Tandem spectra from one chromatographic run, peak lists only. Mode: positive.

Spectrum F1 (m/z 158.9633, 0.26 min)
**MINOR (<10%)** 84.0541, 90.9448, 114.9637, 128.9499, 132.0610, 136.9487, 140.0460, 140.9478, 142.9810, 144.0753, 145.9256, 146.9557, 147.0001, 151.0355, 153.9570, 156.9895
**INTERMEDIATE (10-50%)** 141.9566
**DOMINANT (>50%)** 90.9763

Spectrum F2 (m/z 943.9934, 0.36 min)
**MINOR (<10%)** 132.9854, 465.8480, 490.8422, 508.6501, 560.7756, 677.6142, 779.7129, 792.9059, 801.6572, 804.6994, 902.0115
**INTERMEDIATE (10-50%)** 710.7369, 712.7894, 726.2629
**DOMINANT (>50%)** 943.9926

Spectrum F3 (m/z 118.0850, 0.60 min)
**INTERMEDIATE (10-50%)** 101.0639, 107.5206, 115.5061
**DOMINANT (>50%)** 118.0858

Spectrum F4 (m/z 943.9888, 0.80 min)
**MINOR (<10%)** 132.9877, 512.7334, 678.7528, 682.7510, 720.6420, 743.8151, 753.9545, 754.2994, 795.3498, 827.8010, 858.0030
**INTERMEDIATE (10-50%)** 90.9757, 175.0344, 497.7986, 743.6207, 793.7084, 825.1100
**DOMINANT (>50%)** 943.9882

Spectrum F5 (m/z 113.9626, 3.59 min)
**MINOR (<10%)** 106.9434
**INTERMEDIATE (10-50%)** 90.9463, 104.0235, 108.9574
**DOMINANT (>50%)** 113.9625

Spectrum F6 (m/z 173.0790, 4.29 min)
**MINOR (<10%)** 132.9551
**INTERMEDIATE (10-50%)** 115.0402, 133.0092
**DOMINANT (>50%)** 173.0773

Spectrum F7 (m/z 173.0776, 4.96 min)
**MINOR (<10%)** 127.0263, 153.9604
**INTERMEDIATE (10-50%)** 109.1019, 148.9677, 150.0174
**DOMINANT (>50%)** 173.0768

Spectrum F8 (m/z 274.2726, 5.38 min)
**MINOR (<10%)** 88.0749, 134.9545, 163.0252, 195.0345, 230.9522, 250.9379, 272.1267
**INTERMEDIATE (10-50%)** 256.2676
**DOMINANT (>50%)** 274.2761

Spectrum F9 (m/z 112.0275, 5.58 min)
**MINOR (<10%)** 85.0639, 90.0107, 102.0245, 103.0210
**INTERMEDIATE (10-50%)** 75.0118, 89.0037, 93.0234, 94.0148, 97.0084, 99.0216
**DOMINANT (>50%)** 112.0278

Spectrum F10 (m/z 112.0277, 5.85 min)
**MINOR (<10%)** 98.9985, 108.9570
**INTERMEDIATE (10-50%)** 84.0164, 88.1119, 94.0156, 99.0179
**DOMINANT (>50%)** 93.0194, 112.0269

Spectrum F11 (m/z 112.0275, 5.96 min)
**MINOR (<10%)** 88.0070, 93.1307
**INTERMEDIATE (10-50%)** 84.0161, 93.0162, 98.0076, 106.9625
**DOMINANT (>50%)** 112.0275

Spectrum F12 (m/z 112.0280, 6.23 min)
**MINOR (<10%)** 89.0009, 96.0106, 102.0225, 106.0152
**INTERMEDIATE (10-50%)** 84.0159, 99.0210
**DOMINANT (>50%)** 93.0196, 112.0281

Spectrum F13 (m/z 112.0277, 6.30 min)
**MINOR (<10%)** 79.0184, 108.9657
**INTERMEDIATE (10-50%)** 87.9991, 93.0202, 97.0094, 97.1227, 99.0193, 109.0172
**DOMINANT (>50%)** 112.0283

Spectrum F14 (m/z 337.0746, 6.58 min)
**MINOR (<10%)** 167.0213, 228.9440, 242.9375, 285.2276, 296.1508, 296.9850, 305.9849, 315.0200, 317.9147, 320.9376
**DOMINANT (>50%)** 337.0758

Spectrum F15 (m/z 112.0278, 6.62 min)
**MINOR (<10%)** 90.0140, 98.0064
**INTERMEDIATE (10-50%)** 84.0121, 97.0131, 99.0170
**DOMINANT (>50%)** 93.0202, 112.0283

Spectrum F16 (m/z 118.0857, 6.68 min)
**MINOR (<10%)** 117.0694, 118.0273
**INTERMEDIATE (10-50%)** 116.9685
**DOMINANT (>50%)** 118.0854

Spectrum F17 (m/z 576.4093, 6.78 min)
**INTERMEDIATE (10-50%)** 133.0832, 171.0633, 269.0086, 277.2159, 278.2226, 287.9781, 290.9125, 341.6703, 342.1644, 438.1515, 447.2583, 517.3685, 528.5151, 532.9290, 542.3432, 553.0430, 559.3876
**DOMINANT (>50%)** 576.4064

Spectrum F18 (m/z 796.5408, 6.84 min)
**MINOR (<10%)** 177.1078, 195.1199, 233.1924, 391.2916, 437.2432, 496.0414, 515.3820, 586.7777, 589.1345, 689.0798, 730.3800, 752.6978, 760.6534, 779.5400
**INTERMEDIATE (10-50%)** 89.0570, 131.0685, 574.9706
**DOMINANT (>50%)** 796.5472

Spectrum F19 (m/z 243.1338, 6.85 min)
**MINOR (<10%)** 185.0420, 227.1310
**INTERMEDIATE (10-50%)** 147.1200
**DOMINANT (>50%)** 243.1326

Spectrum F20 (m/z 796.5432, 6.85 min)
**INTERMEDIATE (10-50%)** 90.9767, 133.0793, 158.9621, 226.9243, 262.1028, 277.2088, 351.8367, 371.0706, 397.9196, 488.8441, 509.2673, 514.8760, 573.3505, 585.4473, 635.1152, 753.0840, 779.5255
**DOMINANT (>50%)** 89.0587

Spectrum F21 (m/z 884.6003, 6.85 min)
**INTERMEDIATE (10-50%)** 87.0427, 89.0688, 133.0863, 161.0138, 170.9757, 178.1187, 178.9055, 190.0968, 259.1047, 259.2072, 316.0505, 417.9662, 550.7598, 688.7349, 728.8590, 867.5800, 868.5719
**DOMINANT (>50%)** 884.5984

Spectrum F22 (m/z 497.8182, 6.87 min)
**INTERMEDIATE (10-50%)** 221.1367, 232.1265, 239.1471, 283.2015, 337.2289, 481.2635
**DOMINANT (>50%)** 89.0591, 133.0857, 147.0776, 177.1116, 188.1017, 199.1251, 210.1158, 252.1625, 254.1409, 433.7376, 478.3174, 489.3052

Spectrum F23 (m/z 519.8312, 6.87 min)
**INTERMEDIATE (10-50%)** 124.0787, 152.1181, 166.0869, 221.1351, 262.1477, 300.1974, 348.2267, 503.3191, 508.8553, 509.3360, 511.8198
**DOMINANT (>50%)** 89.0615, 133.0849, 177.1122, 254.1399, 393.2144, 511.3177, 519.8286

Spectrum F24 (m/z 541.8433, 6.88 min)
**INTERMEDIATE (10-50%)** 124.0776, 152.1168, 177.1149, 221.1443, 254.1381, 326.2181, 327.1968, 415.2586, 525.2899, 531.3519, 531.8538, 533.3339, 533.8320
**DOMINANT (>50%)** 89.0592, 133.0854, 481.2671, 530.8485, 541.8505

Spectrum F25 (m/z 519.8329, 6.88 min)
**INTERMEDIATE (10-50%)** 89.0684, 144.0733, 164.1040, 254.1405, 303.2351, 305.1792, 315.2185, 455.2545, 481.2540, 511.8253
**DOMINANT (>50%)** 133.0875, 177.1093, 199.1274, 221.1390, 232.1336, 276.1557, 508.8405, 511.3242

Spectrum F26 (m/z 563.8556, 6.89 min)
**INTERMEDIATE (10-50%)** 87.0415, 161.1252, 175.1054, 188.1098, 199.1276, 210.1149, 221.1383, 243.1534, 254.1363, 276.1526, 457.7857, 553.3661, 555.3503
**DOMINANT (>50%)** 89.0599, 133.0888, 177.1111, 232.1260, 563.8558

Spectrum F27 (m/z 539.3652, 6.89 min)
**INTERMEDIATE (10-50%)** 80.0539, 89.0601, 133.0847, 147.0791, 210.1109, 291.8903, 326.2016, 349.1909, 392.7542, 461.9840, 481.2607, 498.4880, 525.2914, 533.3320, 537.0760, 537.5997
**DOMINANT (>50%)** 188.1003, 537.3473

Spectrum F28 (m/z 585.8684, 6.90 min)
**INTERMEDIATE (10-50%)** 147.0809, 164.1027, 175.0922, 199.1185, 210.1197, 221.1348, 232.1315, 254.1417, 298.1633, 337.2366, 574.8802, 577.3607, 577.8583, 582.3807, 583.3944, 583.8940
**DOMINANT (>50%)** 89.0608, 133.0838

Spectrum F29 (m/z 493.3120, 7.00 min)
**MINOR (<10%)** 112.9997, 161.1172, 174.9662, 238.9373, 343.1229, 363.0072, 452.5283, 458.8660, 480.8393, 490.3292
**INTERMEDIATE (10-50%)** 89.0604, 188.0684, 249.0385, 315.7214, 404.9518, 415.2719, 417.0201
**DOMINANT (>50%)** 493.3143

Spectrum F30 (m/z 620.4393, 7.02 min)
**MINOR (<10%)** 322.2430
**INTERMEDIATE (10-50%)** 89.0600, 117.0706, 131.0627, 133.0848, 147.0811, 177.0524, 248.9177, 275.1926, 279.1623, 312.1963, 354.9367, 368.2468, 536.9619, 603.4064, 604.4059, 615.7950
**DOMINANT (>50%)** 620.4413

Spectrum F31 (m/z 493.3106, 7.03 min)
**MINOR (<10%)** 82.9450, 97.1001, 133.0927, 185.0145, 194.9524, 246.1031, 259.1964, 304.9691, 357.9105, 418.0009, 422.9011, 424.0059, 441.5254, 443.1522, 464.2271
**INTERMEDIATE (10-50%)** 232.1255, 340.9627
**DOMINANT (>50%)** 493.3139

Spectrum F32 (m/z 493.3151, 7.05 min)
**MINOR (<10%)** 137.0632, 261.1280, 272.9399, 309.1945, 330.9508, 351.0204, 367.1024, 400.4202, 419.2048, 419.2474, 439.2560, 448.8870, 449.8485, 466.8738, 486.8302, 490.2927
**INTERMEDIATE (10-50%)** 89.0634
**DOMINANT (>50%)** 493.3128

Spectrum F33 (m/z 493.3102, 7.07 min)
**MINOR (<10%)** 133.0724, 133.0873, 208.1439, 233.0107, 243.1435, 258.9219, 266.0308, 268.9271, 276.8857, 278.2139, 291.8938, 318.2043, 352.9145, 423.9342, 437.2232, 491.0298
**INTERMEDIATE (10-50%)** 232.1306
**DOMINANT (>50%)** 493.3115

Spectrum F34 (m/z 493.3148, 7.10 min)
**MINOR (<10%)** 115.0757, 133.0883, 140.9939, 178.1207, 220.0451, 231.9918, 243.0982, 284.9660, 304.9263, 340.8466, 342.9034, 351.9062, 374.9872, 395.4266, 402.0499, 416.9481, 434.9375
**DOMINANT (>50%)** 493.3163

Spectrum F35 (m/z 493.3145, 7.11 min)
**MINOR (<10%)** 155.0654, 179.1121, 188.0985, 191.1442, 259.1159, 261.0156, 307.9781, 309.9264, 372.8410, 441.1723, 445.1753, 453.9711, 470.1568
**INTERMEDIATE (10-50%)** 171.0623, 254.1379, 315.9752, 389.7631
**DOMINANT (>50%)** 493.3099

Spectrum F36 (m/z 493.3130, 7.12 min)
**MINOR (<10%)** 232.0979, 239.1415, 296.8741, 374.8788, 386.4614, 401.0033, 417.9496, 433.2453, 455.2534, 468.9296, 484.2618
**INTERMEDIATE (10-50%)** 334.9790, 342.9677, 352.9181, 436.7203, 450.0351, 472.9323
**DOMINANT (>50%)** 493.3160

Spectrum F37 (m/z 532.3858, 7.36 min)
**MINOR (<10%)** 175.1128, 190.0695, 234.1921, 271.1491, 341.2036, 362.9481, 470.4842, 477.5090, 502.5059
**INTERMEDIATE (10-50%)** 89.0632, 133.0852, 211.1229, 233.1905, 277.2201, 403.2379, 515.3643, 516.3651
**DOMINANT (>50%)** 532.3917

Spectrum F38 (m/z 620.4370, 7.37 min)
**MINOR (<10%)** 121.0686, 133.0862, 147.0792, 212.1351, 233.1986, 243.0054, 243.1462, 277.2150, 277.2444, 311.9354, 427.9295, 442.9236, 554.2911, 568.3389
**INTERMEDIATE (10-50%)** 603.4142, 603.4304, 604.4244
**DOMINANT (>50%)** 620.4420

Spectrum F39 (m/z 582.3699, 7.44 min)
**MINOR (<10%)** 139.0703, 268.1750, 295.1694, 310.8450, 348.1782, 354.9180, 397.2486, 414.9499, 520.8880, 560.4387, 573.7515
**INTERMEDIATE (10-50%)** 157.0392, 235.1068, 335.1499, 411.8243, 483.8792, 521.0234
**DOMINANT (>50%)** 582.3709

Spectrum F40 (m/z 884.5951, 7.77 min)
**MINOR (<10%)** 89.0436, 131.0710, 159.0994, 163.1140, 175.0946, 233.1866, 259.2212, 277.2163, 384.8047, 415.2407, 442.7751, 453.3164, 498.7132, 540.7755, 575.7683, 638.7349
**INTERMEDIATE (10-50%)** 867.5715
**DOMINANT (>50%)** 884.5948

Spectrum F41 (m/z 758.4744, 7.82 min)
**MINOR (<10%)** 122.0677, 133.0836, 171.0646, 218.0786, 234.1890, 271.1503, 419.2221, 463.2413, 523.2671, 551.3004, 719.8634, 737.4977, 754.3680, 754.5146, 755.4448, 755.5201, 756.5872
**DOMINANT (>50%)** 758.4755

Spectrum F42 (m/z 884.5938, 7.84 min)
**MINOR (<10%)** 89.0585, 135.1037, 159.1182, 163.0669, 201.2507, 212.1367, 235.1347, 392.7118, 496.8035, 700.9438, 867.5311
**INTERMEDIATE (10-50%)** 133.0841, 233.1845, 233.2071, 277.2133, 446.6938, 867.5899
**DOMINANT (>50%)** 884.5897

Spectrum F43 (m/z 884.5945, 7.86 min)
**MINOR (<10%)** 89.0608, 120.9890, 147.0805, 149.1017, 243.1743, 265.1736, 441.2647, 721.2241, 763.4059, 770.2864, 791.0128, 868.5628, 868.6227
**INTERMEDIATE (10-50%)** 133.0844, 233.1889, 277.2159, 867.5864
**DOMINANT (>50%)** 884.5963

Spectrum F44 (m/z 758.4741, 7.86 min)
**MINOR (<10%)** 130.0222, 171.0558, 199.1012, 227.1301, 235.9286, 243.1236, 248.9863, 317.1581, 347.1634, 355.2188, 419.2264, 435.1926, 463.2554, 634.9612, 695.0896, 741.5164, 754.5151
**DOMINANT (>50%)** 758.4753

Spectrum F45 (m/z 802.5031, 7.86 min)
**MINOR (<10%)** 133.0828, 147.0793, 155.0635, 199.0832, 243.1200, 259.1153, 287.1458, 347.1831, 421.2419, 477.0995, 530.9965, 551.2755, 567.3109, 608.8323, 615.7192, 729.4141
**INTERMEDIATE (10-50%)** 798.5508
**DOMINANT (>50%)** 802.4971

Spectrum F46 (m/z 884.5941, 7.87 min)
**MINOR (<10%)** 82.9443, 89.0591, 128.0608, 132.9857, 165.0900, 171.0621, 233.1908, 255.1562, 278.2114, 618.9194, 741.0236, 755.2139, 762.5370, 867.5746, 868.5665
**INTERMEDIATE (10-50%)** 133.0831, 277.2160
**DOMINANT (>50%)** 884.5903

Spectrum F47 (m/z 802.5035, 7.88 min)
**MINOR (<10%)** 139.0721, 166.0890, 171.0541, 243.1248, 246.1111, 278.2151, 288.1494, 375.2054, 463.2306, 466.8982, 479.2519, 715.7499, 749.9669, 752.5281, 781.5259, 798.5583, 799.5424
**DOMINANT (>50%)** 802.4985

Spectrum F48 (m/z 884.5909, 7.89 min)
**MINOR (<10%)** 89.0572, 133.0838, 149.0867, 217.0624, 230.8946, 233.1855, 295.1160, 303.1472, 355.2378, 375.2153, 397.2378, 436.2115, 441.9575, 475.1320, 868.5831
**INTERMEDIATE (10-50%)** 277.2135, 867.5623
**DOMINANT (>50%)** 884.5977

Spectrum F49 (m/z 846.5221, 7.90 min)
**MINOR (<10%)** 185.0735, 234.1867, 243.1193, 262.1016, 397.2444, 435.1971, 436.8692, 523.2756, 550.7599, 592.9114, 775.4189, 826.5621, 842.5704, 843.9597, 844.2850
**INTERMEDIATE (10-50%)** 807.9902, 843.5880
**DOMINANT (>50%)** 846.5255

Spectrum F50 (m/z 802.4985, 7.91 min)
**MINOR (<10%)** 171.0666, 191.1074, 199.0934, 243.1179, 259.1255, 287.1488, 305.0922, 307.1338, 429.2361, 463.2520, 523.2644, 716.4331, 729.3998, 781.5245, 799.5595, 800.4321
**INTERMEDIATE (10-50%)** 798.5409
**DOMINANT (>50%)** 802.5005

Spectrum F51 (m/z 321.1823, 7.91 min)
**MINOR (<10%)** 145.0143, 177.0035, 233.1851, 277.9229
**INTERMEDIATE (10-50%)** 152.0589, 161.9836, 190.9476, 192.9449, 205.0214, 299.0498, 304.1451
**DOMINANT (>50%)** 321.1823

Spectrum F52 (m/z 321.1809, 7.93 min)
**MINOR (<10%)** 126.0457, 129.9848, 151.0704, 176.9560, 182.0379, 218.8398, 219.0315, 219.1881, 256.9452, 260.9539, 268.9640, 299.1699
**INTERMEDIATE (10-50%)** 217.8942
**DOMINANT (>50%)** 321.1807

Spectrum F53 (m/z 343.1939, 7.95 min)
**MINOR (<10%)** 89.0589, 156.9870, 218.8060, 222.9357, 282.0115, 300.2655, 328.2074
**INTERMEDIATE (10-50%)** 133.0872, 184.9857, 200.0056, 228.9286, 300.1124, 321.1820, 327.2002
**DOMINANT (>50%)** 343.1978

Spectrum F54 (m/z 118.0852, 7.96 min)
**INTERMEDIATE (10-50%)** 96.0123
**DOMINANT (>50%)** 118.0830

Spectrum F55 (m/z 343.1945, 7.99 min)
**MINOR (<10%)** 88.0482, 143.0041, 166.9058, 232.9407, 244.8662, 251.0332, 296.9073, 317.1711, 321.1231
**INTERMEDIATE (10-50%)** 191.0492, 240.8792, 308.9734
**DOMINANT (>50%)** 343.1935

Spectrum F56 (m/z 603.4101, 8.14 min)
**MINOR (<10%)** 131.0729, 133.0585, 166.0977, 177.0992, 244.9659, 279.0669, 359.2056, 389.8867, 472.7333
**INTERMEDIATE (10-50%)** 89.0586, 133.0876, 147.0778, 233.1892, 260.2154, 277.2172, 322.2326, 491.2829
**DOMINANT (>50%)** 603.4166

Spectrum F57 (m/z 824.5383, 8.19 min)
**MINOR (<10%)** 89.0607, 133.0841, 207.0514, 227.0811, 309.1952, 329.0585, 353.2133, 407.7838, 443.2668
**INTERMEDIATE (10-50%)** 135.1185, 175.0951, 177.1263, 233.1903, 239.1464, 277.2179, 757.0580, 780.5195
**DOMINANT (>50%)** 824.5341

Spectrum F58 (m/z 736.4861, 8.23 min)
**MINOR (<10%)** 87.0452, 89.0562, 147.0481, 147.0778, 278.2118, 321.2456, 329.2184, 349.1970, 561.4050, 669.4253, 688.9901, 719.4369
**INTERMEDIATE (10-50%)** 131.0683, 133.0889, 177.1127, 233.1918, 277.2159
**DOMINANT (>50%)** 736.4902

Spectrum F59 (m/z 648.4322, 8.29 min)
**MINOR (<10%)** 121.0573, 165.0890, 205.1092, 220.1199, 233.1899, 234.2000, 278.2099, 294.8629, 321.2429, 327.2372, 455.8398, 546.3380, 603.4246
**INTERMEDIATE (10-50%)** 133.0860, 177.1131, 277.2118, 535.3102
**DOMINANT (>50%)** 648.4330

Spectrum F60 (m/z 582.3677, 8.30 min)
**MINOR (<10%)** 127.0352, 149.0902, 155.0663, 180.0637, 199.1016, 200.0736, 215.0798, 243.1075, 244.1187, 271.0467, 347.1496, 381.8100, 475.9397, 500.8276, 509.2712, 524.4905, 580.3897
**DOMINANT (>50%)** 582.3671

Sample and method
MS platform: maXis 4G
Run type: blank
Project: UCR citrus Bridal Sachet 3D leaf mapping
